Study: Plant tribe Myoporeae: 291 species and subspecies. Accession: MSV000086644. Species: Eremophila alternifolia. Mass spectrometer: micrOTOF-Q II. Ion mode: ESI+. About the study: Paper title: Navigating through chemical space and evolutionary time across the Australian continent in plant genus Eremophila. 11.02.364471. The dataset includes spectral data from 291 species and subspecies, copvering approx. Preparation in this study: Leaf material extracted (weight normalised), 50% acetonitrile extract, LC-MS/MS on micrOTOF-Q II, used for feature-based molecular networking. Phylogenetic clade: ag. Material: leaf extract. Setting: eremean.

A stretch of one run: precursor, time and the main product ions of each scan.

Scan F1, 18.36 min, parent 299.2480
245.223; 9 / 235.238; 7 / 133.101; 16 / 123.119; 19 / 109.103; 51
97.102; 24 / 96.090; 9 / 95.086; 100 / 85.098; 7 / 83.085; 28
82.072; 7 / 81.069; 85 / 69.069; 27 / 67.055; 38

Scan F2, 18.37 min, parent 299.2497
253.252; 13 / 137.127; 15 / 133.097; 14 / 123.118; 17 / 109.102; 52
107.084; 13 / 97.102; 27 / 96.087; 16 / 95.087; 94 / 91.054; 15
83.086; 39 / 81.069; 100 / 69.069; 24 / 67.054; 46

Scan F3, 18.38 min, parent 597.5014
337.277; 14 / 299.260; 21 / 282.249; 14 / 281.247; 63 / 264.238; 20
263.237; 100 / 245.222; 24 / 235.243; 24 / 179.183; 10 / 123.116; 13
111.116; 11 / 109.102; 15 / 97.101; 14 / 95.084; 15

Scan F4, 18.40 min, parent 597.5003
299.260; 19 / 282.252; 15 / 281.248; 70 / 264.244; 18 / 263.236; 100
253.253; 10 / 245.227; 24 / 235.244; 24 / 179.144; 9 / 165.167; 9
137.134; 11 / 109.107; 10 / 97.099; 21 / 95.086; 13

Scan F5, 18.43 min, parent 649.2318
400.205; 8 / 400.145; 9 / 399.139; 44 / 381.139; 19 / 371.129; 7
347.052; 11 / 245.013; 15 / 181.120; 14 / 135.112; 7 / 132.055; 13
131.050; 100 / 125.064; 8 / 103.053; 8 / 83.050; 30

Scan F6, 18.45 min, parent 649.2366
399.203; 9 / 399.143; 16 / 381.130; 13 / 363.164; 4 / 347.101; 4
245.008; 9 / 132.051; 8 / 131.049; 100 / 125.058; 12 / 123.134; 5
103.054; 6 / 83.050; 12

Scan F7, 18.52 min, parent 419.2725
385.271; 9 / 245.234; 12 / 179.141; 8 / 161.124; 8 / 123.117; 12
123.043; 52 / 121.099; 18 / 109.103; 11 / 106.041; 8 / 105.032; 100
95.085; 19 / 81.069; 27 / 79.055; 14 / 67.052; 7

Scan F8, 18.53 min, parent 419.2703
263.237; 9 / 245.225; 9 / 135.118; 8 / 123.043; 58 / 121.100; 19
109.104; 10 / 107.087; 9 / 105.034; 100 / 95.084; 22 / 83.086; 9
81.068; 22 / 79.054; 17 / 77.036; 11 / 67.053; 15

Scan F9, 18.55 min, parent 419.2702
263.242; 6 / 245.224; 12 / 149.130; 7 / 135.118; 8 / 133.103; 5
123.044; 44 / 121.101; 13 / 109.102; 11 / 105.034; 100 / 97.101; 8
95.087; 17 / 81.069; 15 / 79.053; 10 / 67.054; 6

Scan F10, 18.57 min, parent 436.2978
355.252; 11 / 279.237; 12 / 233.227; 11 / 161.131; 10 / 135.113; 15
123.115; 19 / 123.045; 44 / 121.103; 13 / 109.102; 11 / 105.033; 100
97.106; 11 / 95.086; 14 / 81.068; 18 / 67.056; 10

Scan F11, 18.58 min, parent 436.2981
263.233; 9 / 261.225; 11 / 243.229; 8 / 233.224; 15 / 149.129; 9
137.130; 15 / 135.116; 14 / 123.043; 34 / 121.100; 16 / 106.038; 11
105.033; 100 / 95.086; 10 / 81.069; 14 / 79.054; 17

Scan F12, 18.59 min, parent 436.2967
383.264; 9 / 279.237; 14 / 261.217; 10 / 243.212; 14 / 137.130; 17
135.119; 20 / 123.121; 12 / 123.043; 38 / 121.106; 11 / 106.038; 9
105.033; 100 / 95.087; 24 / 81.069; 16 / 69.075; 10

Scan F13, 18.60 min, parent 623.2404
606.329; 22 / 606.237; 60 / 605.410; 17 / 605.246; 100 / 573.241; 27
545.216; 27

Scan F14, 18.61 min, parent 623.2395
607.213; 18 / 606.249; 59 / 605.246; 100 / 545.217; 31 / 322.134; 15
171.113; 15

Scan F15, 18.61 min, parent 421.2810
263.239; 7 / 245.230; 12 / 163.145; 7 / 149.130; 10 / 135.116; 10
123.116; 8 / 123.043; 27 / 121.103; 14 / 111.080; 8 / 109.101; 13
105.034; 100 / 95.084; 11 / 81.069; 14 / 79.055; 6

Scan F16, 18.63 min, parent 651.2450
632.221; 7 / 495.095; 6 / 402.177; 8 / 401.163; 31 / 267.187; 5
189.123; 6 / 165.135; 6 / 132.053; 11 / 131.049; 100 / 107.053; 5
103.052; 9

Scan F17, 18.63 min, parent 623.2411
607.209; 11 / 606.244; 45 / 605.348; 25 / 605.239; 100 / 573.227; 10
546.227; 9 / 545.288; 8 / 545.210; 24 / 243.180; 8

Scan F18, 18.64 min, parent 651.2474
402.152; 18 / 401.158; 55 / 384.133; 5 / 383.134; 7 / 373.129; 6
319.062; 8 / 181.119; 7 / 165.128; 8 / 137.133; 8 / 132.051; 11
131.051; 100 / 125.058; 11 / 103.057; 16 / 81.072; 7

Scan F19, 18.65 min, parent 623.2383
607.259; 23 / 606.378; 8 / 606.241; 45 / 605.428; 8 / 605.246; 100
595.256; 13 / 573.214; 10 / 564.261; 7 / 546.218; 9 / 545.311; 8
545.218; 23

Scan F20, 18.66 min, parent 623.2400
607.242; 12 / 606.239; 44 / 605.244; 100 / 574.199; 6 / 573.214; 15
563.222; 7 / 545.227; 27 / 500.161; 7 / 143.079; 7

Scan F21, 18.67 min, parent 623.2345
607.231; 12 / 606.340; 19 / 606.240; 64 / 605.238; 100 / 573.195; 10
554.125; 8 / 546.278; 9 / 545.211; 14 / 371.145; 9 / 310.223; 8

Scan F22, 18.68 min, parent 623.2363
607.252; 12 / 606.355; 19 / 606.231; 37 / 605.392; 17 / 605.243; 100
574.225; 12 / 573.189; 15 / 546.255; 12 / 545.292; 22 / 545.225; 40
153.097; 18

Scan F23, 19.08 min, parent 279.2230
135.121; 7 / 123.118; 16 / 121.102; 14 / 109.101; 47 / 107.085; 6
96.088; 9 / 95.086; 77 / 93.070; 13 / 91.054; 10 / 83.084; 15
82.075; 6 / 81.071; 100 / 79.054; 10 / 67.054; 72

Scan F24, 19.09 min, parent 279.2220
137.133; 14 / 123.117; 27 / 121.105; 7 / 119.086; 7 / 109.102; 57
107.086; 15 / 96.088; 13 / 95.086; 92 / 93.069; 11 / 81.070; 100
79.052; 9 / 69.068; 7 / 67.054; 82 / 65.037; 9

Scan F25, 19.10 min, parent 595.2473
137.059; 100 / 105.036; 96

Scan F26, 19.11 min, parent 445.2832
292.023; 4 / 132.053; 16 / 131.049; 100 / 103.053; 13

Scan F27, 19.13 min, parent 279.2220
123.118; 22 / 121.101; 7 / 110.104; 6 / 109.102; 43 / 107.093; 7
96.087; 5 / 95.086; 85 / 93.069; 12 / 83.087; 11 / 82.073; 9
81.070; 100 / 79.053; 12 / 69.069; 10 / 67.053; 65

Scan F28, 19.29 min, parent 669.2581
652.350; 6 / 651.267; 9 / 571.460; 5 / 521.204; 5 / 469.257; 5
296.094; 5 / 239.232; 5 / 183.137; 8 / 165.124; 9 / 137.132; 27
132.055; 13 / 131.050; 100 / 103.056; 6

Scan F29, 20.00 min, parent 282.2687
135.120; 23 / 121.099; 19 / 111.081; 21 / 107.084; 24 / 100.077; 22
97.101; 62 / 97.064; 27 / 95.085; 37 / 93.070; 25 / 86.060; 25
83.084; 86 / 81.070; 29 / 71.086; 28 / 69.069; 100

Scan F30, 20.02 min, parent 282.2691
135.117; 23 / 121.099; 32 / 114.090; 25 / 111.081; 20 / 100.075; 43
97.101; 68 / 97.065; 33 / 95.085; 22 / 93.070; 33 / 85.101; 23
83.085; 90 / 81.070; 32 / 71.086; 43 / 69.069; 100

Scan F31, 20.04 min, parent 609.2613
607.255; 37 / 591.259; 100 / 518.206; 37 / 313.274; 40 / 263.199; 43

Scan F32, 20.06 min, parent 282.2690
121.103; 21 / 114.092; 35 / 107.084; 22 / 100.075; 40 / 97.101; 72
97.064; 25 / 95.085; 36 / 93.070; 29 / 86.058; 22 / 83.086; 100
81.069; 43 / 71.085; 31 / 69.070; 88 / 67.053; 21

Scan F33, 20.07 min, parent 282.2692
135.116; 17 / 111.114; 21 / 111.080; 22 / 107.084; 23 / 100.074; 25
97.102; 48 / 97.067; 16 / 95.084; 37 / 85.101; 21 / 83.085; 100
81.069; 30 / 71.084; 21 / 69.070; 82 / 67.053; 19

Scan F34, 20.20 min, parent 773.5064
755.504; 10 / 613.480; 10 / 612.468; 31 / 611.628; 11 / 611.467; 100
523.050; 8 / 349.251; 7 / 336.255; 10 / 335.260; 40 / 333.238; 20
261.226; 10 / 259.209; 35 / 243.212; 7 / 241.191; 7

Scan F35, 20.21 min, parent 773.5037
755.496; 11 / 737.515; 8 / 613.474; 11 / 612.467; 48 / 611.645; 7
611.464; 100 / 336.274; 7 / 335.261; 21 / 333.238; 24 / 261.227; 11
259.210; 27 / 257.196; 6 / 177.008; 7 / 161.126; 7

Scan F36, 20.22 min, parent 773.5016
773.505; 11 / 720.510; 7 / 613.492; 14 / 612.474; 39 / 611.470; 100
446.955; 6 / 377.292; 6 / 367.248; 6 / 336.263; 6 / 335.254; 21
333.288; 9 / 333.239; 17 / 259.201; 18 / 147.123; 6

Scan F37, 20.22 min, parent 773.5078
773.497; 13 / 755.521; 10 / 737.520; 8 / 613.487; 12 / 612.477; 26
611.470; 100 / 495.349; 9 / 385.243; 8 / 335.259; 33 / 333.244; 29
259.204; 28 / 243.215; 8 / 184.077; 7 / 161.128; 12

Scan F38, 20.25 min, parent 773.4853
756.514; 7 / 737.553; 9 / 613.470; 15 / 612.463; 50 / 611.617; 7
611.463; 100 / 593.547; 7 / 593.445; 7 / 335.255; 39 / 334.243; 9
333.240; 17 / 319.858; 6 / 262.213; 6 / 259.203; 30

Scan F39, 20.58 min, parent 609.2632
609.270; 100 / 592.257; 11 / 591.478; 4 / 591.265; 14 / 282.276; 5
275.197; 3 / 165.175; 3

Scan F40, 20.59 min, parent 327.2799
281.281; 11 / 133.100; 9 / 123.116; 16 / 111.116; 9 / 109.103; 32
107.084; 11 / 97.101; 21 / 95.086; 100 / 83.085; 23 / 81.069; 58
79.055; 7 / 71.089; 7 / 69.070; 21 / 67.055; 37

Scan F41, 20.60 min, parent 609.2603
607.260; 5 / 593.356; 5 / 593.273; 7 / 592.259; 40 / 591.261; 100
577.233; 6 / 560.235; 6 / 559.224; 11 / 550.252; 13 / 549.279; 5
541.262; 5 / 532.236; 7 / 531.233; 13 / 282.285; 6

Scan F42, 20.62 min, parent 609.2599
593.273; 9 / 592.261; 33 / 591.261; 100 / 559.225; 8 / 550.252; 6
549.252; 5 / 531.234; 13

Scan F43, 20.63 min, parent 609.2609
609.270; 100 / 593.262; 1 / 592.265; 4 / 591.261; 10 / 559.233; 1
531.239; 1

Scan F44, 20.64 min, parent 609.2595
593.264; 8 / 592.263; 39 / 591.260; 100 / 559.233; 14 / 531.232; 14

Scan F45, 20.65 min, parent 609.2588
593.257; 6 / 592.264; 34 / 591.257; 100 / 559.229; 11 / 531.238; 19

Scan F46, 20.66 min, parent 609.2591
593.269; 8 / 592.265; 35 / 591.263; 100 / 559.239; 10 / 531.231; 12

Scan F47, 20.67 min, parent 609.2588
593.262; 7 / 592.267; 35 / 591.262; 100 / 577.255; 5 / 559.233; 10
531.236; 13

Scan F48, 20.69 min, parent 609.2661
609.272; 100 / 593.265; 1 / 592.261; 4 / 591.260; 10 / 559.235; 1
550.247; 1 / 531.239; 1

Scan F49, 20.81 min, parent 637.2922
620.852; 6 / 582.262; 31 / 582.222; 26 / 581.238; 100 / 525.171; 12
393.086; 10

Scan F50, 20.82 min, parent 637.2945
583.347; 6 / 583.234; 7 / 582.446; 7 / 582.244; 28 / 581.407; 9
581.239; 100 / 526.178; 6 / 525.174; 14 / 393.098; 8

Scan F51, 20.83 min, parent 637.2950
637.303; 100 / 583.249; 7 / 582.262; 28 / 581.243; 70 / 526.186; 4
525.183; 6 / 485.366; 3 / 393.126; 6

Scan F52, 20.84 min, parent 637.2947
583.314; 5 / 583.241; 8 / 582.328; 17 / 582.245; 34 / 581.245; 100
525.265; 5 / 525.189; 11 / 393.127; 5

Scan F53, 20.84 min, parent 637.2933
583.240; 4 / 582.250; 29 / 581.248; 100 / 526.178; 5 / 525.175; 11
393.083; 13 / 338.055; 6 / 207.097; 5

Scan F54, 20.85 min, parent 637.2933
583.246; 5 / 582.244; 32 / 581.244; 100 / 525.185; 13 / 393.069; 6
337.038; 5

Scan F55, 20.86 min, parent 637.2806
583.241; 6 / 582.251; 32 / 581.240; 100 / 526.219; 6 / 525.182; 14
393.102; 8

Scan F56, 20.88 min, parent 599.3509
565.340; 8 / 564.343; 12 / 563.413; 9 / 563.323; 29 / 459.309; 11
385.266; 10 / 367.261; 8 / 339.294; 19 / 283.096; 7 / 264.321; 7
180.074; 7 / 179.071; 100 / 123.046; 7 / 105.032; 14

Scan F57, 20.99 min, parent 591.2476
125.055; 100

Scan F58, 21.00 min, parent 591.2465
221.109; 88 / 174.644; 88 / 155.120; 100

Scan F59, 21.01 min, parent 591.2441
557.351; 100 / 136.116; 64

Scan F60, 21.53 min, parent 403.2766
263.231; 8 / 245.229; 14 / 175.149; 8 / 163.151; 9 / 123.044; 30
121.102; 9 / 109.099; 10 / 106.039; 12 / 105.034; 100 / 95.087; 13
83.083; 13 / 81.070; 9 / 79.054; 7 / 69.067; 8
